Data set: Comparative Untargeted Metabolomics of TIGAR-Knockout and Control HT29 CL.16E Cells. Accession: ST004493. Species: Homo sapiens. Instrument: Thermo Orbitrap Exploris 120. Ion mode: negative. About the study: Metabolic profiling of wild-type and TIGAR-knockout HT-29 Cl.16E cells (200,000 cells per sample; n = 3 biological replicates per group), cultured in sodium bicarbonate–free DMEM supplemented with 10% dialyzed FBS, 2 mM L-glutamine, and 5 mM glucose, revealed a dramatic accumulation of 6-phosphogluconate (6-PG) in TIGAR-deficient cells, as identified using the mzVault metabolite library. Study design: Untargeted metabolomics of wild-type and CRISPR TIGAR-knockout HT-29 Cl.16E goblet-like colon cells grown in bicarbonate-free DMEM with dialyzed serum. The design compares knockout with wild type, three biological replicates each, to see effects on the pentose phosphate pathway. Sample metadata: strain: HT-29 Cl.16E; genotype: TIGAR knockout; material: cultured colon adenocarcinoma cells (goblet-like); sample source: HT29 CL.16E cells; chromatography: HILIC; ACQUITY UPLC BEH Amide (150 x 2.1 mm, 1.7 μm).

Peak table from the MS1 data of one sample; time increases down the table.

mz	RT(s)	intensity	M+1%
190.054	86	6.4e5	-
182.964	87	4.6e6	-
94.925	87	3.5e6	-
840.532	87	9.6e5	55
176.039	87	6.4e5	-
92.928	87	4.9e6	-
96.922	87	6.8e5	-
842.550	87	5.9e5	47
232.925	87	8.8e5	-
198.034	88	1.2e6	10
155.028	89	4.8e5	-
170.997	89	4.7e5	-
398.034	91	8.1e5	-
135.945	92	5.2e6	-
140.986	92	8.7e5	-
135.945	93	5.3e6	-
91.055	93	9.6e5	-
124.972	93	6.0e5	-
256.997	93	2.0e6	7
333.092	94	6.0e5	-
192.049	94	9.2e5	-
163.040	94	6.2e5	-
339.058	94	4.7e5	-
87.009	94	3.2e6	-
196.017	94	1.5e6	-
198.014	94	5.7e5	-
379.062	94	6.9e5	23
509.288	94	5.3e5	29
135.945	96	5.2e6	-
619.337	97	2.9e6	33
583.360	97	6.3e5	34
513.320	99	1.1e6	31
196.011	99	5.5e5	-
794.547	100	1.6e6	47
166.018	100	6.7e5	-
200.050	101	9.0e5	-
101.036	101	7.1e5	-
792.532	101	5.0e6	-
794.529	101	1.3e6	-
134.047	101	6.1e5	-
796.544	102	5.9e5	52
198.034	103	5.2e5	-
790.516	103	5.2e5	-
752.537	103	7.3e5	-
552.273	104	2.2e6	-
821.567	104	8.3e5	-
766.516	105	5.2e6	45
822.559	105	6.9e5	53
553.277	105	6.6e5	-
528.273	106	2.9e6	26
764.500	106	2.3e6	43
820.564	106	1.9e6	-
554.289	106	8.6e5	-
342.078	106	5.3e5	-
766.498	107	5.1e5	-
348.133	107	7.7e5	-
818.548	107	6.7e5	53
506.289	109	1.8e6	26
346.117	109	1.5e6	-
333.111	110	5.2e5	-
793.535	111	2.4e6	-
348.114	111	5.1e5	-
795.532	112	6.5e5	-
351.102	115	6.3e5	-
349.105	116	1.9e6	-
135.945	117	5.1e6	-
277.014	119	5.7e5	-
300.040	119	4.7e5	-
135.945	120	5.6e6	-
135.945	123	5.6e6	-
194.057	125	5.0e5	-
135.945	126	6.0e6	-
276.030	126	8.0e5	-
99.009	126	6.2e5	-
474.262	127	8.3e5	-
476.278	129	1.1e6	29
172.040	132	5.5e5	-
206.021	132	4.7e5	-
527.261	132	4.9e5	-
526.258	135	1.6e6	-
96.960	136	9.9e5	-
513.320	136	6.9e5	32
738.485	138	1.5e6	46
195.041	138	6.8e5	-
75.009	140	1.1e6	-
177.040	140	1.7e6	-
115.040	142	3.4e6	6
183.007	143	4.1e6	7
240.028	144	2.7e6	10
193.979	144	6.2e5	-
334.056	144	5.5e5	-
695.998	144	8.6e5	-
746.513	144	8.0e5	-
92.928	145	4.2e6	-
332.059	145	1.6e6	-
201.067	145	5.4e5	-
783.006	146	6.2e5	-
279.029	147	5.9e5	-
80.965	148	4.7e6	-
140.976	148	1.3e6	-
